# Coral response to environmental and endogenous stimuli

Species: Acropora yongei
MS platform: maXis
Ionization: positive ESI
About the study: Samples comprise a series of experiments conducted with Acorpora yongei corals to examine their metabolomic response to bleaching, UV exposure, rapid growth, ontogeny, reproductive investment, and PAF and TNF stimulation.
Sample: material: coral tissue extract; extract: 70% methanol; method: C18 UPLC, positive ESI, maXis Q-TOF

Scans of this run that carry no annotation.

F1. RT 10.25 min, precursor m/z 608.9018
peak_mz = np.array([90.975,127.146,129.987,135.001,158.965,183.061,195.089,200.952,216.945,217.197,226.955,265.956,266.969,267.923,268.069,270.969,278.186,318.236,325.064,336.928,383.885,404.914,469.365,471.338,472.345,476.406,605.429,607.394])
i = np.array([14,13,11,14,11,11,14,100,11,12,18,11,9,11,12,11,9,10,10,24,15,18,9,12,13,10,12,9])

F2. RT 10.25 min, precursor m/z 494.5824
peak_mz = np.array([107.966,140.047,167.004,206.884,217.080,236.139,240.261,252.230,270.326,276.175,283.121,285.940,303.177,322.900,323.240,327.084,357.158,360.155,363.281,397.158,401.302,408.168,417.281,428.359,488.383,491.458,492.520,492.550])
i = np.array([42,57,51,49,52,60,49,51,37,61,39,70,63,47,56,38,61,43,65,43,37,37,43,43,51,39,62,100])

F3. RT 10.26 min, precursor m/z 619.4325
peak_mz = np.array([123.042,135.001,173.084,178.163,217.106,226.951,247.248,249.164,251.157,255.268,265.965,286.927,293.139,301.167,313.306,350.942,384.369,401.170,416.862,418.062,436.278,472.911,515.439,529.482,584.388,611.005,616.349,617.434])
i = np.array([41,40,39,58,50,100,56,46,68,51,47,39,46,44,58,60,47,39,51,64,39,43,54,59,45,47,40,42])

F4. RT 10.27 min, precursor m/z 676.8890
peak_mz = np.array([199.098,200.863,200.951,201.029,201.049,216.923,226.952,243.936,249.167,268.930,270.977,306.182,336.922,347.186,379.918,393.300,406.942,421.818,430.899,436.332,440.241,454.947,458.852,465.299,469.852,471.044,524.816,641.432])
i = np.array([18,16,100,22,23,18,26,14,17,13,13,13,31,15,13,15,14,17,13,13,15,21,18,14,14,15,14,13])

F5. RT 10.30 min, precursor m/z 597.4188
peak_mz = np.array([109.102,125.137,161.133,165.093,197.078,200.949,226.952,227.959,239.952,243.942,244.972,257.926,270.957,293.160,294.936,326.906,335.210,336.934,338.267,383.375,396.884,411.358,441.749,457.851,502.839,530.847,591.055,595.354])
i = np.array([20,18,20,25,26,27,100,18,17,18,16,18,17,20,22,20,18,23,17,17,18,19,18,19,17,19,20,22])

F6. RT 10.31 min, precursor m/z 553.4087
peak_mz = np.array([107.964,149.023,200.959,226.940,243.952,263.202,290.088,292.986,296.098,313.180,314.178,315.168,315.197,335.173,341.275,353.886,365.206,409.322,415.084,461.242,492.552,494.825,500.988,550.639,551.339,551.382,551.481,551.609])
i = np.array([12,10,7,16,9,28,10,7,8,100,9,7,9,9,9,8,8,7,7,9,10,7,7,14,7,8,11,16])

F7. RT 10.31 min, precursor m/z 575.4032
peak_mz = np.array([158.966,200.954,216.919,218.922,226.964,243.937,245.948,262.246,270.990,287.193,287.970,313.137,336.926,362.929,369.000,374.241,383.366,394.873,398.853,404.925,414.768,438.359,509.218,531.347,554.523,573.343,573.438,573.492])
i = np.array([48,48,43,55,53,37,37,39,38,54,36,38,41,60,90,48,37,45,37,42,37,37,38,42,60,100,45,46])

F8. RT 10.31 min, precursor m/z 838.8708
peak_mz = np.array([106.951,158.964,226.951,239.952,294.937,327.915,362.922,393.292,430.916,435.248,451.870,456.391,489.896,498.902,502.906,505.856,546.798,566.850,566.890,567.888,573.770,583.392,677.443,686.507,714.475,716.828,777.784,823.606])
i = np.array([16,12,75,12,28,13,88,16,100,16,12,11,15,33,12,15,19,12,26,11,11,13,14,11,11,13,14,12])

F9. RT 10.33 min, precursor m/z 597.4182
peak_mz = np.array([107.968,158.964,176.107,190.045,209.136,226.948,243.938,258.990,265.971,294.940,325.109,326.901,327.060,336.918,337.929,339.126,362.926,393.307,394.875,399.913,413.155,421.902,509.760,529.466,557.867,595.304,595.411,595.887])
i = np.array([16,17,17,16,16,100,21,21,16,20,17,23,23,15,16,16,32,16,15,18,20,15,20,16,15,15,21,22])

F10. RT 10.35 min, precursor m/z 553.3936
peak_mz = np.array([163.147,191.182,193.119,200.951,216.924,263.193,265.954,278.892,279.091,279.154,282.874,294.935,313.180,314.182,315.153,322.237,362.945,383.267,383.368,401.706,477.190,483.347,492.523,519.293,534.418,538.867,550.630,551.621])
i = np.array([42,32,38,44,32,28,38,36,35,37,27,29,100,30,35,35,31,46,37,29,29,33,30,33,33,33,61,73])

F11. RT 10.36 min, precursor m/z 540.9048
peak_mz = np.array([123.041,125.056,129.984,135.000,149.139,158.957,160.965,189.015,200.951,226.960,238.953,263.118,266.961,270.210,270.989,293.206,303.075,305.140,310.931,322.205,336.921,360.141,375.183,407.253,412.067,471.335,473.406,538.587])
i = np.array([13,11,28,39,18,17,9,13,100,13,11,10,10,10,15,16,13,17,11,15,11,11,10,11,15,11,9,13])

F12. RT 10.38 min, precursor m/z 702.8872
peak_mz = np.array([90.974,150.128,158.960,173.075,197.978,200.972,226.951,227.949,239.976,243.951,261.182,294.945,295.148,307.122,362.924,363.940,364.943,414.268,416.987,430.916,433.923,498.882,547.481,582.885,623.075,657.084,699.480,700.582])
i = np.array([12,13,24,15,17,12,100,12,19,15,11,45,15,13,25,15,13,15,13,24,19,15,12,14,11,17,14,11])

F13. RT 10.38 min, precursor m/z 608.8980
peak_mz = np.array([129.987,158.964,193.086,200.952,200.987,202.966,217.123,218.924,226.945,227.950,250.103,250.154,252.109,255.222,265.964,268.932,270.975,271.019,282.858,331.231,334.138,336.914,378.920,395.291,446.891,469.195,606.505,607.363])
i = np.array([11,19,10,100,9,10,9,12,22,13,11,10,12,10,12,15,16,11,11,11,12,13,11,15,11,10,9,10])

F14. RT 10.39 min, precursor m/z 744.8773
peak_mz = np.array([132.985,158.963,200.951,209.076,216.909,226.954,268.951,271.983,291.933,336.923,348.369,362.923,363.188,364.285,385.234,393.291,404.915,430.910,431.902,446.870,469.212,472.881,473.888,474.941,498.909,566.886,685.572,686.818])
i = np.array([15,32,64,17,18,56,35,15,15,100,14,14,13,16,14,13,21,18,13,15,14,18,13,16,16,15,14,14])

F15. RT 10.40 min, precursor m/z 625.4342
peak_mz = np.array([194.119,200.950,216.925,226.950,226.986,227.959,240.908,243.938,292.198,292.988,306.100,306.891,319.973,336.930,344.808,347.289,352.789,352.898,392.837,420.879,420.958,421.900,540.883,553.860,583.327,603.919,620.003,622.886])
i = np.array([25,94,33,100,24,25,25,56,24,24,26,34,32,47,26,30,28,41,26,27,27,36,26,30,24,25,36,26])

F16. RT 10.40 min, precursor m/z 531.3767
peak_mz = np.array([158.967,189.163,190.924,192.956,200.949,216.909,226.952,227.946,261.079,289.131,298.265,308.878,328.945,331.205,367.162,393.180,393.299,394.298,425.223,432.059,443.376,459.409,482.382,496.320,518.084,523.251,529.367,529.445])
i = np.array([27,40,28,35,86,36,100,33,37,27,29,32,44,27,30,46,79,31,47,36,35,34,37,29,51,44,34,60])

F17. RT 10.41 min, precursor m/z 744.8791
peak_mz = np.array([158.964,200.951,226.947,226.989,243.938,265.980,268.969,270.977,294.926,306.208,307.896,310.946,336.926,362.935,377.241,378.901,396.387,404.907,411.861,417.356,446.878,446.932,472.910,622.444,652.856,685.598,702.422,722.848])
i = np.array([18,48,27,14,15,13,19,22,13,17,20,16,100,15,17,17,15,29,14,17,15,20,16,16,17,18,14,15])

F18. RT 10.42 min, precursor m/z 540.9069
peak_mz = np.array([129.989,195.099,198.954,200.951,201.952,229.198,248.943,250.245,264.256,265.956,266.952,294.937,336.928,341.163,352.186,374.936,383.369,404.906,473.814,488.310,498.193,501.396,522.496,538.405,538.548,538.588,539.357,539.394])
i = np.array([14,12,13,100,12,19,13,16,13,25,16,25,30,12,18,18,12,15,15,15,14,14,14,13,13,17,18,18])

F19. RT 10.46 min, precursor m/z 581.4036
peak_mz = np.array([123.944,158.965,174.937,197.076,207.104,226.949,227.947,238.905,242.846,243.938,244.972,294.943,311.923,328.892,333.238,366.268,375.917,405.927,443.235,446.089,468.882,472.820,548.372,578.449,579.232,579.357,579.495,579.529])
i = np.array([34,27,22,23,27,100,22,25,27,100,21,28,23,27,27,22,28,27,30,33,25,22,27,27,22,78,28,33])

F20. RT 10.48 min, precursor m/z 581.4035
peak_mz = np.array([158.959,161.135,179.144,216.918,218.910,226.952,227.953,229.114,240.908,243.944,251.162,294.936,306.899,308.896,326.892,336.931,356.947,362.922,378.905,378.933,407.098,416.861,444.874,447.911,493.218,531.878,579.346,579.475])
i = np.array([34,15,15,23,15,100,18,15,27,34,16,23,19,14,19,16,19,22,15,14,15,15,16,16,14,16,15,19])

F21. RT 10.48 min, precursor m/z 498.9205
peak_mz = np.array([90.990,107.962,135.001,158.963,195.094,201.099,226.951,227.031,227.959,229.114,229.747,231.101,231.918,233.084,267.115,270.125,272.325,293.142,294.945,302.217,363.272,428.349,480.676,495.567,496.566,496.805,496.840,497.266])
i = np.array([6,11,5,100,19,6,52,6,8,8,7,8,6,8,9,6,9,5,11,7,7,15,4,6,12,12,8,11])

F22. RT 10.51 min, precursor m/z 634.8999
peak_mz = np.array([123.039,123.117,158.964,226.952,227.957,267.239,292.901,294.936,295.937,319.220,321.175,323.247,352.887,365.176,428.911,429.141,446.901,456.855,477.384,500.352,502.875,525.177,531.545,532.490,558.495,573.356,596.390,632.402])
i = np.array([10,10,16,100,10,8,8,13,7,7,8,7,10,8,8,9,7,8,8,10,7,7,9,8,7,7,8,9])

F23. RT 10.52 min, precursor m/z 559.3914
peak_mz = np.array([135.008,139.015,139.149,148.929,179.073,200.955,201.959,216.922,217.934,218.920,226.952,271.164,284.913,294.931,330.866,335.166,349.095,352.890,353.908,360.309,362.924,376.894,413.258,422.914,556.413,557.438,557.472,557.506])
i = np.array([28,17,26,23,17,77,26,36,25,44,100,17,20,21,22,27,18,17,17,23,29,19,27,20,27,40,42,50])

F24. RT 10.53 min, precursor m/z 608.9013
peak_mz = np.array([121.021,125.103,129.985,132.983,134.997,152.039,158.967,200.952,201.952,203.026,226.946,266.988,268.941,269.113,270.820,298.912,305.204,311.937,321.246,330.316,333.939,379.914,393.284,427.095,436.224,546.352,551.831,606.537])
i = np.array([12,13,11,13,12,12,13,100,14,15,47,9,12,11,10,9,10,9,12,12,10,10,10,11,9,10,9,12])

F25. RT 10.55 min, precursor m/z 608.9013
peak_mz = np.array([132.986,158.962,164.927,200.952,201.960,218.934,232.010,234.152,250.932,255.251,265.960,270.971,288.885,298.909,311.283,334.067,336.932,349.240,378.910,386.001,464.861,476.862,565.382,574.395,576.371,581.869,605.463,607.335])
i = np.array([14,14,17,100,18,13,14,17,18,17,12,17,14,13,14,12,28,13,13,19,14,12,13,17,17,15,17,15])

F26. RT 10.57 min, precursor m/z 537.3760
peak_mz = np.array([158.962,180.109,200.948,251.912,252.870,260.038,264.913,265.957,266.961,270.969,306.166,309.305,333.952,336.918,339.180,349.149,399.105,399.320,404.898,435.274,455.772,464.232,469.310,471.775,497.348,534.593,535.315,535.350])
i = np.array([63,63,100,53,49,44,48,63,47,51,61,46,44,58,48,66,57,60,42,43,54,44,55,51,48,57,43,47])

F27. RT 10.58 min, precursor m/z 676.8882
peak_mz = np.array([134.998,136.962,158.963,175.155,175.948,200.950,207.120,226.950,247.162,268.936,268.967,311.920,336.923,337.047,337.919,362.907,379.921,407.137,409.276,439.199,446.902,489.907,515.897,612.489,615.797,624.779,673.451,674.552])
i = np.array([13,17,12,9,12,100,10,10,9,13,9,10,52,10,10,15,10,11,10,11,16,10,11,14,9,12,10,9])

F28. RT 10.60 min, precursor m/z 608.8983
peak_mz = np.array([129.984,158.963,184.979,200.774,200.951,201.952,205.083,221.964,226.956,242.941,252.871,255.775,262.260,265.107,265.960,269.938,270.980,283.263,301.214,336.923,369.189,466.366,487.285,570.525,577.348,581.799,606.510,606.881])
i = np.array([30,12,18,15,100,25,13,16,32,11,15,11,16,15,14,13,21,12,13,43,15,15,14,18,12,12,12,12])

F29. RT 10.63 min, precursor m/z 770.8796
peak_mz = np.array([158.979,216.943,217.130,217.224,219.766,226.973,227.975,230.981,239.994,266.160,293.171,294.970,295.966,329.268,362.963,363.965,363.977,378.955,379.951,383.397,430.951,431.954,439.916,469.981,565.295,573.907,671.013,703.517])
i = np.array([11,7,6,7,7,100,7,6,7,7,7,26,6,9,33,8,10,6,7,8,37,7,7,6,8,6,7,9])

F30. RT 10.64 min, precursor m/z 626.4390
peak_mz = np.array([143.106,159.015,201.010,216.992,227.020,271.064,284.982,295.022,312.226,315.195,337.031,353.003,354.018,363.032,365.227,405.036,422.012,425.273,431.037,471.498,490.037,509.576,527.552,570.664,572.034,623.654,624.841,626.433])
i = np.array([20,46,56,31,100,21,19,20,19,24,30,54,27,20,28,23,22,26,19,20,18,23,22,22,18,20,20,21])

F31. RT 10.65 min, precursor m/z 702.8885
peak_mz = np.array([147.156,150.176,153.097,159.010,223.210,227.020,228.018,229.021,231.124,239.065,266.050,284.992,295.023,296.042,310.270,363.037,363.073,364.999,365.265,367.280,375.319,384.002,431.034,491.558,502.999,600.706,669.636,670.646])
i = np.array([9,9,7,28,11,100,6,6,7,6,7,6,33,7,8,22,6,7,6,6,7,7,9,6,6,6,8,8])

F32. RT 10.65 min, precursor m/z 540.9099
peak_mz = np.array([130.023,135.041,159.004,199.056,201.013,202.018,227.016,235.200,251.240,259.167,263.195,269.010,271.972,282.096,295.025,297.193,315.248,367.305,393.405,405.326,405.434,413.392,434.298,440.358,499.565,500.500,510.569,538.757])
i = np.array([15,12,15,10,100,12,15,11,16,9,9,10,9,10,10,10,16,12,9,10,10,13,9,7,7,7,13,12])

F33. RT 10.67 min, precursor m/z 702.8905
peak_mz = np.array([159.023,195.173,201.031,217.004,221.225,225.013,227.038,293.039,295.051,316.073,335.311,335.858,343.005,343.160,363.070,380.058,431.158,444.540,457.011,478.461,482.458,533.087,611.759,613.099,667.202,669.698,699.756,700.730])
i = np.array([14,6,7,9,6,6,100,5,15,8,5,5,8,6,11,6,8,7,5,7,6,6,6,5,6,6,7,7])

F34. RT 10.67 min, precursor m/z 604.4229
peak_mz = np.array([130.033,134.038,159.019,175.211,176.026,186.193,201.038,227.036,234.212,244.043,249.248,263.232,293.148,295.051,329.057,334.073,337.057,402.183,403.442,408.415,409.449,442.256,501.103,564.301,573.011,574.384,590.109,601.796])
i = np.array([35,34,35,32,37,38,49,69,34,47,50,43,40,32,40,36,100,34,42,34,33,35,35,33,31,33,36,40])

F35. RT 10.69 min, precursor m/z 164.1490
peak_mz = np.array([94.088,103.072,105.069,106.086,107.092,115.078,120.102,121.057,121.109,132.109,134.122,135.129,136.132,142.099,146.124,148.139,149.147,150.154])
i = np.array([4,3,4,6,2,3,18,3,4,5,55,100,18,2,4,19,20,3])

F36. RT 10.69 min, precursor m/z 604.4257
peak_mz = np.array([111.136,158.986,200.992,226.997,262.314,264.980,266.012,281.224,328.962,336.995,355.035,366.215,371.406,375.317,397.461,398.443,398.471,445.517,453.306,469.410,500.980,521.946,527.471,537.493,601.529,601.623,602.632,602.666])
i = np.array([52,59,100,85,45,54,51,39,45,49,54,43,44,60,77,43,42,43,40,36,53,45,36,52,39,84,90,42])

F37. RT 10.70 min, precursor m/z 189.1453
peak_mz = np.array([105.977,108.925,120.102,129.076,133.098,134.121,135.125,148.137,149.149,150.139,159.118,159.135,160.128,163.120,172.128,173.131,174.146,175.152,175.170,187.159])
i = np.array([12,12,5,8,9,100,21,10,43,12,11,8,13,12,7,11,10,10,12,11])

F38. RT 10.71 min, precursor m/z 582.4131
peak_mz = np.array([104.984,138.028,158.961,164.929,175.152,200.944,216.922,226.951,237.178,239.959,243.214,243.939,244.935,259.942,294.936,311.153,311.932,362.919,379.918,381.096,381.237,394.353,398.387,410.203,421.224,447.907,515.758,531.276])
i = np.array([21,21,36,26,28,48,24,100,23,19,24,51,20,21,23,22,18,39,22,20,23,21,21,23,22,21,20,22])

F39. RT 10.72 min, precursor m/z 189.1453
peak_mz = np.array([106.057,118.067,119.054,128.956,134.094,134.161,135.103,137.083,145.075,146.090,148.108,148.962,149.119,149.152,150.018,151.119,160.088,160.106,161.114,162.127,171.096,172.103,173.107,174.112])
i = np.array([12,26,10,8,100,6,10,10,9,7,10,8,55,12,4,11,11,9,8,8,9,13,15,30])

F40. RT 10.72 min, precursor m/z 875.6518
peak_mz = np.array([123.939,150.125,158.964,226.954,311.918,352.915,362.935,364.947,365.943,393.307,394.887,396.906,447.905,462.854,464.932,469.924,499.820,537.911,539.413,625.875,702.849,761.826,771.768,794.670,825.746,871.649,873.587,873.693])
i = np.array([32,30,50,100,30,29,54,33,29,30,40,35,38,30,32,43,34,30,42,37,37,31,36,34,38,35,39,37])

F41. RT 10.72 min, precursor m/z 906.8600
peak_mz = np.array([138.066,158.960,158.982,226.949,242.926,265.101,286.919,294.946,307.129,311.019,362.229,362.927,366.911,429.853,430.911,431.914,432.913,463.877,495.828,498.888,499.923,566.885,567.888,634.876,644.851,756.759,772.885,855.795])
i = np.array([15,31,16,59,16,13,16,29,16,14,15,45,14,18,100,32,21,14,14,47,13,18,15,14,15,14,14,14])

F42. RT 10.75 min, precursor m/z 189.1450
peak_mz = np.array([106.906,115.054,118.965,119.968,120.079,121.080,133.068,134.095,135.100,135.895,136.162,145.089,147.057,147.091,148.111,149.119,150.125,151.122,159.088,160.110,161.097,161.116,163.084,173.114,174.123,175.136])
i = np.array([8,7,7,7,10,8,4,100,16,6,4,12,11,11,9,48,8,9,7,10,11,11,9,9,15,7])

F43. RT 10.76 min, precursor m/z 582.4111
peak_mz = np.array([90.972,149.132,158.963,165.159,201.964,226.949,228.955,232.895,238.093,242.927,243.941,244.922,270.983,283.267,311.006,311.925,329.246,362.927,376.905,379.095,379.908,457.335,517.510,539.969,551.475,570.865,579.868,580.421])
i = np.array([26,29,31,29,39,66,25,31,25,31,52,27,31,34,32,100,34,28,29,28,34,32,39,37,29,26,26,38])

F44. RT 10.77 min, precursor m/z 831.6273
peak_mz = np.array([131.991,135.001,200.950,226.952,227.956,257.117,294.935,352.900,354.885,362.924,363.936,391.915,421.894,422.866,430.906,472.916,489.894,494.833,497.381,521.906,531.878,556.858,557.859,570.879,571.398,587.489,666.834,744.590])
i = np.array([24,31,25,100,25,21,38,39,24,22,24,21,38,49,33,24,26,32,30,21,21,24,25,22,27,25,21,22])

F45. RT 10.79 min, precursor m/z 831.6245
peak_mz = np.array([193.103,216.920,221.114,226.950,266.966,276.927,284.906,294.941,336.927,352.897,354.894,405.917,420.884,422.880,430.909,472.897,489.878,489.929,490.861,493.217,498.877,557.868,651.847,692.786,730.799,751.850,808.734,829.965])
i = np.array([49,86,42,68,60,52,42,90,48,89,41,51,75,87,42,42,76,58,100,48,50,46,52,41,45,43,44,47])

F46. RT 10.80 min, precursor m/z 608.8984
peak_mz = np.array([129.986,134.999,150.132,158.961,197.967,200.952,216.938,226.953,227.952,247.178,265.959,268.944,269.863,295.939,320.881,334.964,336.920,337.936,338.920,339.338,363.928,378.912,384.858,404.907,538.363,565.413,606.931,607.392])
i = np.array([9,11,9,14,8,100,14,11,10,11,24,11,11,13,10,11,10,9,8,9,11,10,10,9,14,9,12,16])

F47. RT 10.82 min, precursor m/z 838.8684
peak_mz = np.array([158.967,216.911,226.949,243.931,268.925,278.975,294.935,295.938,296.946,352.904,361.150,361.233,362.919,363.927,430.913,439.203,447.900,498.897,503.037,504.980,532.854,566.886,581.928,634.892,635.359,702.874,760.820,835.598])
i = np.array([30,15,100,17,17,13,40,16,20,13,14,14,96,14,44,16,23,25,13,16,13,16,13,13,13,13,14,17])

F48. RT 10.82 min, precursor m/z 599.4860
peak_mz = np.array([132.983,135.001,158.962,177.080,200.949,203.116,213.964,226.951,227.961,243.944,258.916,258.958,260.941,326.894,358.243,362.936,371.280,393.286,430.847,445.246,498.259,506.860,533.424,558.477,596.580,597.441,597.602,597.888])
i = np.array([43,44,62,42,100,37,55,91,71,36,50,45,36,55,55,52,38,55,47,45,43,44,38,46,39,86,48,51])

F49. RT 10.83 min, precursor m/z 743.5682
peak_mz = np.array([135.009,159.052,161.150,200.970,216.946,226.970,235.127,243.965,249.130,261.174,271.002,287.205,335.987,336.963,362.965,367.238,376.909,381.116,404.952,436.242,465.276,476.175,540.915,592.439,604.998,687.267,713.193,739.897])
i = np.array([19,22,19,87,23,35,35,24,19,18,21,28,21,100,33,22,20,22,61,21,22,21,22,19,23,20,22,22])

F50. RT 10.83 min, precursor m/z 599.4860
peak_mz = np.array([125.946,150.139,158.974,174.947,190.942,192.938,193.106,194.131,200.969,203.087,226.970,252.977,253.905,266.135,294.957,326.170,331.924,336.951,374.270,383.182,393.347,423.258,509.295,558.539,591.117,596.666,597.502,597.931])
i = np.array([23,22,39,22,50,24,33,19,100,17,62,17,18,25,17,21,23,23,19,26,22,19,27,22,18,24,23,25])

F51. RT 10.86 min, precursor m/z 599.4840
peak_mz = np.array([106.975,107.992,121.026,151.040,159.002,176.004,176.985,190.970,201.009,221.174,227.017,269.009,284.356,285.223,311.230,326.984,327.175,330.948,337.023,347.257,352.982,387.221,387.354,422.018,471.387,596.469,596.542,597.555])
i = np.array([27,39,37,26,29,25,29,22,99,30,100,24,28,23,30,25,22,26,23,26,30,29,32,29,24,30,23,24])
